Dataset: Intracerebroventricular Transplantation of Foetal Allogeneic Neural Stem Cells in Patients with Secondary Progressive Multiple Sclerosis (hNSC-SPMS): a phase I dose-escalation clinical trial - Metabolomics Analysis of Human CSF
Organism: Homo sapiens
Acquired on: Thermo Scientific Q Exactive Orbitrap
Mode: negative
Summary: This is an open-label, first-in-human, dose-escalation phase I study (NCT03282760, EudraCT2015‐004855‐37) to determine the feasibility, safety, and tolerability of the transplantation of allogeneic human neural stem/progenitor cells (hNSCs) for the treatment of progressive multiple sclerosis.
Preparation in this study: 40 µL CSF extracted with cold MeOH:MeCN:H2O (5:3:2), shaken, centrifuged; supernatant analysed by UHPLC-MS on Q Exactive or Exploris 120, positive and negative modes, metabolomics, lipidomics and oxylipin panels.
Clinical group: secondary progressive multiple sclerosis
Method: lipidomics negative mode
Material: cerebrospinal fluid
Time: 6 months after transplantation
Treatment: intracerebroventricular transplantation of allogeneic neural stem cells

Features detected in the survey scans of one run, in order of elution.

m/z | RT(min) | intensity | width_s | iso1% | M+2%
680.5506 | 4.52 | 8.7e3 | 7 | - | -
243.0535 | 4.52 | 8.1e3 | 8 | - | -
213.9259 | 4.52 | 7.8e3 | 9 | - | -
225.9264 | 4.53 | 6.2e4 | 64 | - | -
237.9502 | 4.53 | 1.2e4 | 30 | - | -
300.0441 | 4.53 | 1.0e4 | 12 | - | -
193.8537 | 4.53 | 9.6e3 | 13 | - | -
245.9839 | 4.53 | 9.0e3 | 4 | - | -
695.2999 | 4.53 | 7.7e3 | 10 | - | -
198.9071 | 4.53 | 4.9e4 | 59 | - | -
139.0060 | 4.53 | 4.3e4 | 68 | - | -
177.1026 | 4.53 | 7.4e3 | 4 | - | -
161.9127 | 4.54 | 8.9e3 | 3 | - | -
449.0982 | 4.54 | 8.0e3 | 6 | - | -
181.9521 | 4.55 | 1.7e4 | 36 | - | -
502.2085 | 4.55 | 1.3e4 | 26 | - | -
209.0851 | 4.55 | 1.3e4 | 61 | - | -
490.2536 | 4.55 | 1.1e4 | 6 | - | -
615.2968 | 4.55 | 1.0e4 | 10 | - | -
534.3543 | 4.55 | 9.1e3 | 8 | - | -
507.0851 | 4.55 | 8.2e3 | 3 | - | -
454.2088 | 4.55 | 7.9e3 | 6 | - | -
526.2532 | 4.56 | 7.0e4 | 61 | - | -
301.1448 | 4.56 | 7.0e4 | 68 | - | -
288.9957 | 4.56 | 2.5e4 | 45 | - | -
157.9073 | 4.56 | 2.4e4 | 51 | - | -
376.1853 | 4.56 | 1.9e4 | 52 | - | -
197.9298 | 4.56 | 1.3e4 | 32 | - | -
270.2523 | 4.56 | 9.0e3 | 3 | - | -
574.1103 | 4.56 | 8.5e3 | 5 | - | -
438.8212 | 4.56 | 7.1e3 | 5 | - | -
585.2859 | 4.56 | 6.9e3 | 3 | - | -
199.1084 | 4.57 | 9.0e3 | 3 | - | -
187.1333 | 4.57 | 7.8e3 | 2 | - | -
126.9039 | 4.58 | 3.2e4 | 87 | - | -
469.0296 | 4.58 | 2.4e4 | 35 | - | -
271.9409 | 4.58 | 1.0e4 | 17 | - | -
225.1857 | 4.58 | 9.3e3 | 21 | - | -
172.9934 | 4.58 | 8.3e3 | 4 | - | -
293.1801 | 4.58 | 2.3e4 | 67 | - | -
137.0266 | 4.58 | 1.5e4 | 44 | - | -
196.8422 | 4.58 | 9.8e3 | 26 | - | -
391.1921 | 4.59 | 1.0e4 | 13 | - | -
495.2156 | 4.59 | 7.6e3 | 4 | - | -
195.0770 | 4.60 | 8.8e3 | 3 | - | -
511.2341 | 4.61 | 2.1e4 | 38 | - | -
247.0138 | 4.61 | 1.5e4 | 48 | - | -
330.9838 | 4.61 | 1.0e4 | 6 | - | -
265.1482 | 4.61 | 6.1e4 | 67 | - | -
166.9929 | 4.61 | 3.4e4 | 87 | - | -
664.9835 | 4.61 | 1.2e4 | 6 | - | -
204.1139 | 4.61 | 7.2e3 | 3 | - | -
417.3227 | 4.62 | 2.2e4 | 30 | - | -
701.3339 | 4.62 | 2.0e4 | 41 | 55 | -
181.0533 | 4.62 | 1.8e4 | 66 | - | -
215.1287 | 4.62 | 9.0e3 | 7 | - | -
643.5761 | 4.62 | 8.6e3 | 4 | - | -
239.1587 | 4.63 | 1.3e4 | 33 | - | -
171.0767 | 4.63 | 1.0e4 | 17 | - | -
955.8614 | 4.63 | 9.0e3 | 4 | - | -
279.2333 | 4.63 | 8.9e3 | 4 | - | -
582.9806 | 4.63 | 8.5e3 | 5 | - | -
524.0815 | 4.63 | 7.7e3 | 3 | - | -
171.8879 | 4.64 | 3.0e4 | 56 | - | -
189.8609 | 4.64 | 2.4e4 | 35 | - | -
227.9731 | 4.64 | 1.2e4 | 5 | - | -
574.1099 | 4.64 | 1.0e4 | 4 | - | -
762.3946 | 4.64 | 9.8e3 | 11 | - | -
285.2710 | 4.64 | 9.2e3 | 6 | - | -
270.1464 | 4.64 | 6.9e3 | 4 | - | -
375.1817 | 4.65 | 7.7e4 | 65 | - | -
489.2495 | 4.65 | 2.6e4 | 47 | 43 | -
454.1723 | 4.65 | 1.5e4 | 29 | - | -
357.1415 | 4.65 | 1.3e4 | 41 | - | -
126.0548 | 4.65 | 8.8e3 | 4 | - | -
278.1881 | 4.66 | 1.8e4 | 53 | - | -
233.1546 | 4.66 | 1.3e4 | 12 | - | -
371.1571 | 4.66 | 1.2e4 | 36 | - | -
340.2035 | 4.66 | 1.1e4 | 18 | - | -
275.0454 | 4.66 | 9.8e3 | 11 | - | -
193.8537 | 4.66 | 9.0e3 | 4 | - | -
228.1109 | 4.66 | 8.9e3 | 9 | - | -
261.0294 | 4.66 | 8.7e3 | 5 | - | -
166.8344 | 4.66 | 8.6e3 | 4 | - | -
339.3271 | 4.66 | 8.1e3 | 4 | - | -
215.0925 | 4.66 | 7.0e3 | 5 | - | -
413.2224 | 4.67 | 1.2e4 | 31 | - | -
520.3932 | 4.67 | 9.2e3 | 6 | - | -
145.0859 | 4.67 | 8.7e3 | 4 | - | -
454.2087 | 4.67 | 8.3e3 | 3 | - | -
633.0360 | 4.68 | 1.2e4 | 22 | - | -
497.1676 | 4.68 | 1.0e4 | 6 | - | -
195.0771 | 4.68 | 9.5e3 | 3 | - | -
220.0138 | 4.68 | 1.2e4 | 40 | - | -
243.0535 | 4.68 | 7.6e3 | 2 | - | -
168.9133 | 4.69 | 1.8e4 | 29 | - | -
195.9691 | 4.69 | 1.1e4 | 55 | - | -
232.9978 | 4.69 | 7.6e3 | 4 | - | -
192.9581 | 4.70 | 1.2e5 | 32 | - | -
176.9803 | 4.70 | 1.0e5 | 31 | 14 | 55
219.9773 | 4.70 | 9.1e4 | 32 | - | -
194.9551 | 4.70 | 3.7e4 | 32 | - | -
165.8365 | 4.70 | 3.6e4 | 51 | - | -
163.8395 | 4.70 | 3.1e4 | 53 | - | -
192.9943 | 4.70 | 1.9e4 | 31 | - | -
190.8585 | 4.70 | 1.9e4 | 26 | - | -
320.9548 | 4.70 | 1.9e4 | 4 | - | -
205.9613 | 4.70 | 1.9e4 | 42 | - | -
279.0396 | 4.70 | 1.7e4 | 36 | - | -
178.9423 | 4.70 | 1.7e4 | 41 | - | -
350.9482 | 4.70 | 1.7e4 | 4 | - | -
172.9934 | 4.70 | 1.6e4 | 5 | - | -
347.9740 | 4.70 | 1.5e4 | 4 | - | -
320.9902 | 4.70 | 1.5e4 | 7 | - | -
330.9838 | 4.70 | 1.4e4 | 4 | - | -
167.8336 | 4.70 | 1.3e4 | 33 | - | -
374.9927 | 4.71 | 9.8e4 | 3 | - | -
203.9995 | 4.71 | 7.8e4 | 31 | 16 | 16
344.9994 | 4.71 | 7.7e4 | 3 | 16 | -
220.9957 | 4.71 | 6.4e4 | 5 | - | -
329.0221 | 4.71 | 5.3e4 | 3 | - | -
334.9705 | 4.71 | 4.9e4 | 4 | - | -
379.0042 | 4.71 | 3.6e4 | 3 | 39 | -
174.9917 | 4.71 | 2.9e4 | 4 | - | -
394.9818 | 4.71 | 2.9e4 | 3 | - | -
222.9769 | 4.71 | 2.8e4 | 4 | - | -
361.9899 | 4.71 | 2.8e4 | 4 | - | -
360.9770 | 4.71 | 2.5e4 | 3 | - | -
393.9630 | 4.71 | 2.4e4 | 4 | - | -
456.9957 | 4.71 | 2.1e4 | 2 | - | -
336.9674 | 4.71 | 1.9e4 | 3 | - | -
341.1095 | 4.71 | 1.7e4 | 4 | - | -
346.0122 | 4.71 | 1.7e4 | 4 | - | -
212.9476 | 4.71 | 1.5e4 | 4 | - | -
331.0194 | 4.71 | 1.5e4 | 3 | - | -
188.9713 | 4.71 | 1.3e4 | 6 | - | -
240.9687 | 4.71 | 1.1e4 | 21 | - | -
321.0506 | 4.71 | 9.6e3 | 5 | - | -
376.9880 | 4.72 | 4.6e4 | 4 | - | -
157.0348 | 4.72 | 4.2e4 | 5 | - | -
441.0182 | 4.72 | 3.9e4 | 3 | - | -
392.9656 | 4.72 | 3.3e4 | 4 | - | -
284.9909 | 4.72 | 3.0e4 | 3 | - | -
377.9857 | 4.72 | 2.7e4 | 5 | - | -
378.9841 | 4.72 | 2.6e4 | 4 | - | -
425.0408 | 4.72 | 2.5e4 | 3 | - | -
254.9487 | 4.72 | 2.2e4 | 3 | - | -
243.9531 | 4.72 | 1.8e4 | 14 | - | -
258.9843 | 4.72 | 1.6e4 | 4 | - | -
476.9852 | 4.72 | 1.4e4 | 2 | - | -
279.0760 | 4.72 | 1.3e4 | 2 | - | -
259.1220 | 4.72 | 1.3e4 | 6 | - | -
171.0141 | 4.72 | 1.2e4 | 20 | - | -
427.0028 | 4.72 | 1.2e4 | 2 | - | -
352.9333 | 4.72 | 1.0e4 | 2 | - | -
301.9810 | 4.72 | 7.9e3 | 3 | - | -
299.0066 | 4.72 | 1.2e5 | 3 | 8 | -
238.9898 | 4.72 | 5.5e4 | 3 | - | -
237.9923 | 4.72 | 4.8e4 | 4 | - | -
303.0228 | 4.72 | 3.5e4 | 3 | 30 | -
194.9813 | 4.72 | 2.4e4 | 4 | - | -
366.9944 | 4.72 | 2.1e4 | 2 | - | -
286.0008 | 4.72 | 1.7e4 | 28 | - | -
351.0165 | 4.72 | 1.7e4 | 2 | - | -
523.0212 | 4.72 | 1.6e4 | 2 | - | -
386.9836 | 4.72 | 1.4e4 | 2 | - | -
434.2186 | 4.72 | 1.4e4 | 3 | - | -
365.0321 | 4.73 | 6.4e4 | 3 | 20 | -
305.0234 | 4.73 | 6.3e4 | 38 | - | -
269.0134 | 4.73 | 4.2e4 | 3 | - | -
381.0105 | 4.73 | 4.0e4 | 2 | - | -
400.9988 | 4.73 | 3.8e4 | 3 | - | -
318.9944 | 4.73 | 3.2e4 | 4 | - | -
178.9500 | 4.73 | 3.2e4 | 2 | - | -
260.9540 | 4.73 | 2.8e4 | 2 | - | -
463.0125 | 4.73 | 2.4e4 | 2 | - | -
271.9410 | 4.73 | 2.3e4 | 5 | - | -
398.9821 | 4.73 | 2.3e4 | 3 | - | -
161.0097 | 4.73 | 2.2e4 | 2 | - | -
447.0352 | 4.73 | 2.2e4 | 2 | - | -
194.9278 | 4.73 | 2.2e4 | 2 | - | -
276.9315 | 4.73 | 2.1e4 | 2 | - | -
174.9539 | 4.73 | 2.1e4 | 30 | - | -
407.0204 | 4.73 | 2.1e4 | 4 | - | -
260.8739 | 4.73 | 2.0e4 | 2 | - | -
243.0138 | 4.73 | 1.9e4 | 2 | - | -
524.1123 | 4.73 | 1.8e4 | 34 | - | -
317.9765 | 4.73 | 1.7e4 | 3 | - | -
127.0001 | 4.73 | 1.7e4 | 3 | - | -
190.9854 | 4.73 | 1.5e4 | 15 | - | -
291.0079 | 4.73 | 1.5e4 | 4 | - | -
229.9297 | 4.73 | 1.5e4 | 5 | - | -
196.9940 | 4.73 | 1.1e4 | 3 | - | -
168.0019 | 4.73 | 9.9e3 | 3 | - | -
141.0523 | 4.74 | 5.3e4 | 10 | - | -
316.9791 | 4.74 | 4.0e4 | 3 | - | -
238.9691 | 4.74 | 3.7e4 | 5 | - | -
200.9447 | 4.74 | 3.5e4 | 3 | - | -
238.8918 | 4.74 | 3.0e4 | 7 | - | -
325.0171 | 4.74 | 2.7e4 | 3 | - | -
172.9572 | 4.74 | 1.9e4 | 2 | - | -
154.9464 | 4.74 | 1.6e4 | 4 | - | -
480.9856 | 4.74 | 1.5e4 | 4 | - | -
263.0128 | 4.74 | 1.3e4 | 6 | - | -
305.0599 | 4.74 | 1.2e4 | 3 | - | -
179.0559 | 4.74 | 6.8e3 | 15 | - | -
208.0975 | 4.75 | 8.2e3 | 4 | - | -
156.9801 | 4.75 | 1.6e4 | 34 | - | -
543.1198 | 4.75 | 1.1e4 | 8 | - | -
223.1199 | 4.75 | 1.0e4 | 4 | - | -
327.1929 | 4.75 | 8.6e3 | 11 | - | -
263.1404 | 4.75 | 6.0e3 | 3 | - | -
286.2029 | 4.76 | 1.1e4 | 4 | - | -
433.1209 | 4.76 | 9.1e3 | 15 | - | -
201.1128 | 4.76 | 9.0e3 | 10 | - | -
272.1508 | 4.76 | 7.9e3 | 14 | - | -
254.1399 | 4.76 | 6.8e3 | 6 | - | -
345.0159 | 4.77 | 1.8e4 | 8 | - | -
596.1220 | 4.77 | 9.5e3 | 12 | - | -
229.1089 | 4.77 | 7.2e3 | 4 | - | -
210.0662 | 4.77 | 6.8e3 | 6 | - | -
278.1513 | 4.77 | 6.1e3 | 4 | - | -
159.9747 | 4.78 | 3.4e4 | 37 | - | -
432.1239 | 4.78 | 2.3e4 | 13 | - | -
222.6791 | 4.78 | 1.6e4 | 9 | - | -
357.0143 | 4.78 | 1.5e4 | 22 | - | -
300.0441 | 4.78 | 1.5e4 | 11 | - | -
281.1874 | 4.78 | 8.7e3 | 4 | - | -
232.0615 | 4.78 | 8.5e3 | 12 | - | -
144.1019 | 4.78 | 7.8e3 | 6 | - | -
364.9516 | 4.78 | 7.2e3 | 2 | - | -
229.1636 | 4.78 | 7.2e3 | 3 | - | -
204.1237 | 4.78 | 7.1e3 | 3 | - | -
317.0724 | 4.78 | 7.0e3 | 2 | - | -
146.0813 | 4.78 | 6.8e3 | 2 | - | -
135.0471 | 4.78 | 1.8e4 | 23 | - | -
238.1448 | 4.78 | 9.3e3 | 9 | - | -
427.0191 | 4.78 | 9.0e3 | 7 | - | -
264.1357 | 4.78 | 7.4e3 | 3 | - | -
249.1245 | 4.78 | 6.7e3 | 3 | - | -
669.1207 | 4.79 | 1.1e4 | 6 | - | -
131.0702 | 4.79 | 6.2e3 | 2 | - | -
221.0930 | 4.79 | 5.9e3 | 5 | - | -
671.0999 | 4.80 | 4.7e4 | 7 | 62 | -
595.1008 | 4.80 | 2.6e4 | 11 | 52 | -
411.0241 | 4.80 | 1.4e4 | 7 | - | -
227.0289 | 4.80 | 1.0e4 | 7 | - | -
352.9822 | 4.80 | 1.0e4 | 9 | - | -
448.0827 | 4.80 | 8.9e3 | 9 | - | -
492.9912 | 4.80 | 8.7e3 | 9 | - | -
165.0185 | 4.80 | 7.9e3 | 2 | - | -
184.1337 | 4.80 | 7.4e3 | 3 | - | -
491.0905 | 4.80 | 6.8e3 | 4 | - | -
581.1045 | 4.81 | 2.9e4 | 10 | 43 | 27
247.0178 | 4.81 | 2.1e4 | 11 | - | -
611.1332 | 4.81 | 1.1e4 | 7 | - | -
747.1370 | 4.81 | 1.0e4 | 10 | - | -
299.0511 | 4.81 | 9.3e3 | 6 | - | -
250.1450 | 4.81 | 7.9e3 | 5 | - | -
450.9801 | 4.81 | 7.6e3 | 7 | - | -
505.0516 | 4.81 | 7.4e3 | 8 | - | -
520.1038 | 4.81 | 7.0e3 | 4 | - | -
223.3756 | 4.81 | 2.7e4 | 9 | - | -
431.0330 | 4.81 | 1.2e4 | 11 | - | -
242.0609 | 4.81 | 1.1e4 | 5 | - | -
254.2207 | 4.81 | 9.7e3 | 10 | - | -
316.0579 | 4.81 | 8.3e3 | 6 | - | -
285.2074 | 4.81 | 7.6e3 | 4 | - | -
389.2913 | 4.82 | 4.7e4 | 10 | - | -
328.9847 | 4.82 | 3.2e4 | 10 | - | -
222.6839 | 4.82 | 1.7e4 | 7 | - | -
331.9593 | 4.82 | 1.2e4 | 10 | - | -
438.8218 | 4.82 | 8.5e3 | 16 | - | -
525.1336 | 4.82 | 8.3e3 | 13 | - | -
674.1290 | 4.82 | 7.4e3 | 2 | - | -
247.0541 | 4.82 | 6.7e3 | 8 | - | -
449.0437 | 4.82 | 2.1e4 | 8 | 42 | -
673.0986 | 4.82 | 2.1e4 | 8 | 63 | -
597.1003 | 4.82 | 1.1e4 | 7 | - | -
222.9367 | 4.82 | 9.9e3 | 7 | - | -
264.1820 | 4.82 | 8.2e3 | 6 | - | -
612.1338 | 4.82 | 6.7e3 | 5 | - | -
226.0070 | 4.82 | 6.0e3 | 6 | - | -
368.9768 | 4.83 | 7.5e3 | 10 | - | -
236.1042 | 4.83 | 6.7e3 | 5 | - | -
227.1286 | 4.83 | 6.6e3 | 9 | - | -
191.1184 | 4.83 | 6.4e3 | 7 | - | -
390.2948 | 4.84 | 1.1e4 | 12 | - | -
507.0853 | 4.84 | 1.0e4 | 11 | - | -
377.0039 | 4.84 | 9.1e3 | 6 | - | -
299.2594 | 4.84 | 7.4e3 | 9 | - | -
267.1969 | 4.84 | 6.9e3 | 8 | - | -
291.0077 | 4.84 | 5.5e3 | 3 | - | -
202.0290 | 4.85 | 1.3e4 | 9 | - | -
310.1776 | 4.85 | 6.1e3 | 4 | - | -
283.1919 | 4.85 | 7.9e3 | 12 | - | -
243.1603 | 4.85 | 7.2e3 | 6 | - | -
145.0860 | 4.85 | 6.9e3 | 14 | - | -
655.1594 | 4.86 | 7.0e3 | 8 | - | -
200.0925 | 4.87 | 6.4e3 | 7 | - | -
449.0622 | 4.88 | 9.6e3 | 9 | - | -
269.8613 | 4.88 | 8.3e3 | 10 | - | -
270.9791 | 4.88 | 7.8e3 | 9 | - | -
208.0975 | 4.88 | 7.6e3 | 4 | - | -
433.0667 | 4.89 | 9.7e3 | 13 | - | -
334.8966 | 4.89 | 8.6e3 | 5 | - | -
376.9069 | 4.89 | 9.4e3 | 11 | - | -
205.0066 | 4.89 | 6.7e3 | 3 | - | -
215.1649 | 4.89 | 6.7e3 | 2 | - | -
581.1408 | 4.89 | 6.1e3 | 7 | - | -
175.1332 | 4.89 | 6.1e3 | 6 | - | -
221.0246 | 4.90 | 9.1e3 | 11 | - | -
169.1226 | 4.90 | 5.6e3 | 7 | - | -
1279.9972 | 4.91 | 5.3e3 | 4 | - | -
155.0704 | 4.92 | 8.6e3 | 10 | - | -
204.1236 | 4.93 | 6.8e3 | 3 | - | -
256.8658 | 4.93 | 6.6e3 | 4 | - | -
669.1212 | 4.93 | 6.2e3 | 5 | - | -
135.8936 | 4.94 | 7.1e3 | 6 | - | -
302.9169 | 4.94 | 5.7e3 | 2 | - | -
180.0659 | 4.95 | 5.8e3 | 3 | - | -
141.0910 | 4.95 | 4.8e3 | 4 | - | -
